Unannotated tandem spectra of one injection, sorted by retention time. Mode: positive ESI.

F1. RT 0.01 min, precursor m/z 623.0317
strong (>30%): 477.9853 540.0044 623.0317
medium (5-30%): 331.9450 393.9640 413.9719 415.9670 455.9826 475.9902 558.0158

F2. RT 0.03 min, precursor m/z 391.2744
strong (>30%): 148.9998 391.2724
medium (5-30%): 150.0052 347.1793
weak (<5%): 257.0705 311.1842 327.1543 329.1627

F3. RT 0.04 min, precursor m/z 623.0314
strong (>30%): 477.9859 540.0043 623.0318
medium (5-30%): 331.9436 393.9634 413.9716 415.9662 455.9830 475.9901 558.0155

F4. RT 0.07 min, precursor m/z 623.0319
strong (>30%): 477.9860 540.0045 558.0156 623.0316
medium (5-30%): 331.9441 393.9639 413.9703 415.9664 455.9836 475.9901

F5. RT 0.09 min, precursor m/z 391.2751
strong (>30%): 149.0000 391.2759
medium (5-30%): 327.1496 347.1830
weak (<5%): 115.9325 150.0014 303.1743 325.1411 389.2411

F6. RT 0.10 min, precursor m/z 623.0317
strong (>30%): 477.9861 540.0040 558.0150 623.0319
medium (5-30%): 331.9440 393.9640 413.9711 415.9670 455.9828 475.9901

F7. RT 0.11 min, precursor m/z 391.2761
strong (>30%): 149.0003 391.2754
medium (5-30%): 150.0027 311.1745 327.1542
weak (<5%): 151.0036 185.1122 265.1778 329.1655

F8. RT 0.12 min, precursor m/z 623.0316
strong (>30%): 477.9851 540.0044 558.0153 623.0315
medium (5-30%): 331.9438 393.9647 413.9698 415.9665 455.9830 475.9899

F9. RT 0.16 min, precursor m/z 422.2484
strong (>30%): 114.1003
medium (5-30%): 100.0828 115.1065 160.1132 311.1795 331.2022 422.2473

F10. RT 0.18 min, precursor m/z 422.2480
strong (>30%): 114.1005
medium (5-30%): 100.0822 115.1034 160.1101 167.0026 331.2097 422.2468
weak (<5%): 295.0640

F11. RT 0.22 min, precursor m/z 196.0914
strong (>30%): 104.9813 164.0623
medium (5-30%): 91.0239 103.9967 106.9787 116.0800 118.0954 118.9986 166.0597 196.0933

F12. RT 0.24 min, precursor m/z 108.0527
strong (>30%): 108.0522
medium (5-30%): 65.0044 80.0172 92.0187 93.0272 106.0367
weak (<5%): 66.0112 67.0187 78.0012 79.0209

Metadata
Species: Lyngbya sp.
MS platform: impact HD
Sample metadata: extract: dichloromethane-methanol (2:1); setting: Papua New Guinea; latitude and longitude as deposited: 10.26 S, 150.77 E; material: cyanobacterial biomass; shrimp association: shrimp
Data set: Moorena bouillonii extracts
MassIVE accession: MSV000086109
